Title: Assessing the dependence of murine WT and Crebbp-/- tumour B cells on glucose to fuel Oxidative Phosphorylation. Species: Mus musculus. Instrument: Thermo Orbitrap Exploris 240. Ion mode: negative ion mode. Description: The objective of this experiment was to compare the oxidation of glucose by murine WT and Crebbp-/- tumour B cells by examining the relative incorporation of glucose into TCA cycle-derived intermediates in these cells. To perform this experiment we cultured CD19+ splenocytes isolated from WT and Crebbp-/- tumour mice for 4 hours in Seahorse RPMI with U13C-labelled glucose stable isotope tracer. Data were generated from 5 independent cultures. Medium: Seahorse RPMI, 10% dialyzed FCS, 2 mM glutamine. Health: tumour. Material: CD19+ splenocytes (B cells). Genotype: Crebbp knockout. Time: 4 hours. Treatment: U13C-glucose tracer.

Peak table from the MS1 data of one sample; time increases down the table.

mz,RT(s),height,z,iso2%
761.517,132,5.6e4,-,-
75.007,133,3.7e5,-,-
90.042,133,4.4e4,-,-
75.018,134,9.7e4,-,-
76.988,135,5.8e4,-,-
98.949,135,6.7e5,-,-
100.946,135,1.9e5,-,-
760.514,135,1.1e5,-,-
75.000,135,8.0e4,-,-
179.056,135,5.1e4,-,-
75.014,135,4.9e4,-,-
194.906,136,6.2e4,-,-
758.498,136,4.6e4,-,-
77.013,137,4.7e5,-,-
258.921,137,5.4e4,-,-
134.047,137,4.6e4,-,-
154.051,137,3.8e4,-,-
251.140,137,3.8e4,-,-
169.054,137,3.7e4,-,-
74.025,138,1.5e5,-,-
828.575,138,4.2e4,-,-
295.228,138,4.0e4,-,-
154.087,138,3.8e4,-,-
77.015,139,4.2e4,-,-
154.041,140,4.1e5,-,-
270.252,140,9.5e4,-,-
146.025,140,9.2e4,-,-
116.035,140,4.3e4,-,-
108.996,141,2.1e5,-,-
75.011,141,1.9e5,-,-
136.090,141,5.2e4,-,-
75.012,141,4.7e4,-,-
281.249,142,6.9e5,-,-
115.004,142,5.5e5,-,-
75.010,142,3.6e5,-,-
82.043,142,5.4e4,-,-
165.058,143,1.4e5,-,-
183.139,143,9.3e4,-,-
228.205,143,6.4e4,-,-
267.233,143,5.4e4,-,-
235.170,143,4.7e4,-,-
190.143,143,3.9e4,-,-
185.155,144,2.6e5,-,-
175.124,144,1.3e5,-,-
75.011,144,1.0e5,-,-
78.919,144,3.7e4,-,-
213.186,145,2.5e5,-,-
225.186,145,1.2e5,-,-
213.150,145,1.2e5,-,-
299.202,145,1.1e5,-,-
175.002,145,7.9e4,-,-
166.994,145,7.4e4,-,-
269.249,146,5.2e5,-,-
199.170,146,2.8e5,1,-
189.132,146,1.9e5,-,-
141.092,146,1.9e5,-,-
143.108,146,1.8e5,-,-
227.165,146,7.6e4,-,-
239.202,146,5.9e4,-,-
130.051,146,4.4e4,-,-
254.221,146,4.2e4,-,-
191.119,146,4.0e4,-,-
197.118,146,3.8e4,-,-
91.022,147,6.4e5,-,-
241.217,147,5.4e5,1,-
227.202,147,4.0e5,-,-
197.155,147,1.6e5,-,-
282.252,147,1.4e5,-,-
108.082,147,9.9e4,-,-
297.280,147,8.6e4,-,-
444.199,147,7.9e4,-,-
163.088,147,7.4e4,-,-
222.041,147,6.8e4,-,-
211.170,147,6.2e4,-,-
283.228,147,5.2e4,-,-
135.971,147,6.4e5,-,-
94.066,147,5.3e5,1,-
171.139,147,2.5e5,1,-
189.140,147,2.2e5,-,-
150.112,147,1.6e5,-,-
199.134,147,1.5e5,-,-
74.025,147,1.3e5,-,-
221.155,147,7.3e4,-,-
410.042,147,6.4e4,-,-
339.254,147,6.0e4,-,-
147.093,147,5.7e4,-,-
642.092,147,5.4e4,-,-
276.932,147,4.9e4,-,-
309.280,147,4.8e4,-,-
224.028,147,4.4e4,-,-
367.285,147,4.4e4,-,-
180.078,147,4.0e4,-,-
129.092,148,3.2e5,-,-
133.077,148,1.5e5,-,-
177.092,148,8.2e4,-,-
203.155,148,7.9e4,-,-
255.197,148,6.5e4,-,-
141.021,148,4.6e4,-,-
392.031,148,4.5e4,-,-
213.015,148,4.5e4,-,-
197.958,148,4.0e4,-,-
225.044,148,4.0e4,-,-
92.022,148,3.9e4,-,-
165.046,148,3.7e4,-,-
328.155,149,2.4e5,-,-
137.024,149,1.4e5,-,-
220.179,149,5.4e4,-,-
283.192,149,5.0e4,-,-
125.024,149,4.3e4,-,-
115.007,149,4.0e4,-,-
155.044,150,6.3e4,-,-
299.259,150,5.1e4,-,-
145.051,150,4.3e4,-,-
779.579,150,3.9e4,-,-
789.527,150,3.9e4,-,-
858.522,150,3.7e4,-,-
293.176,151,1.3e5,-,-
317.139,151,9.9e4,-,-
81.047,151,7.4e4,-,-
166.059,151,7.3e4,-,-
272.093,151,5.6e4,-,-
189.092,151,5.5e4,-,-
149.072,151,5.0e4,-,-
199.007,151,4.3e4,-,-
271.192,151,4.1e4,-,-
753.564,151,4.0e4,-,-
102.020,151,3.7e4,-,-
270.106,151,3.7e4,-,-
140.025,152,4.3e5,-,-
874.674,152,2.7e5,1,-
871.655,152,2.3e5,1,-
214.135,152,2.3e5,-,-
165.021,152,1.6e5,-,-
198.954,152,1.4e5,-,-
314.140,152,8.5e4,-,-
83.025,152,8.0e4,-,-
246.057,152,7.9e4,-,-
326.159,152,6.1e4,-,-
118.993,152,5.0e4,-,-
765.526,152,4.4e4,-,-
84.841,152,4.4e4,-,-
239.140,153,6.1e5,1,-
187.107,153,3.1e5,-,-
275.093,153,1.1e5,-,-
152.072,153,1.1e5,-,-
210.077,153,1.1e5,-,-
167.054,153,1.0e5,-,-
240.927,153,7.2e4,-,-
868.622,153,6.8e4,-,-
329.159,153,6.7e4,-,-
332.065,153,6.2e4,-,-
761.545,153,6.0e4,-,-
144.992,153,6.0e4,-,-
740.524,153,5.5e4,-,-
499.204,153,5.4e4,-,-
201.150,153,4.3e4,-,-
255.124,153,3.8e4,-,-
115.004,154,6.3e5,-,-
154.041,154,5.1e5,-,-
269.103,154,2.6e5,-,-
297.153,154,2.2e5,-,-
105.046,154,6.8e4,-,-
616.471,154,5.8e4,-,-
80.012,154,5.2e4,-,-
347.150,154,5.1e4,-,-
724.529,154,4.7e4,-,-
492.346,154,4.3e4,-,-
283.119,154,3.9e4,-,-
311.169,155,6.1e5,1,-
386.182,155,5.6e5,1,-
325.184,155,5.6e5,1,7
171.012,155,5.3e5,-,-
873.671,155,4.8e5,-,-
112.986,155,3.5e5,-,-
179.989,155,3.0e5,-,-
339.200,155,2.9e5,1,-
154.087,155,2.8e5,-,-
325.156,155,2.2e5,-,-
265.148,155,2.0e5,-,-
342.135,155,1.7e5,1,-
307.166,155,1.5e5,-,-
213.113,155,1.4e5,-,-
194.119,155,1.3e5,-,-
219.114,155,1.3e5,-,-
421.227,155,1.1e5,-,-
418.187,155,1.0e5,-,-
791.543,155,9.7e4,-,-
795.558,155,9.5e4,-,-
241.108,155,8.3e4,-,-
253.086,155,6.6e4,-,-
273.076,155,5.8e4,-,-
253.145,155,3.8e4,-,-
115.030,156,4.9e5,-,-
267.109,156,1.8e5,-,-
239.092,156,1.5e5,-,-
182.989,156,1.4e5,-,-
79.957,156,1.4e5,-,-
261.113,156,1.0e5,-,-
247.137,156,9.9e4,-,-
473.283,156,8.7e4,-,-
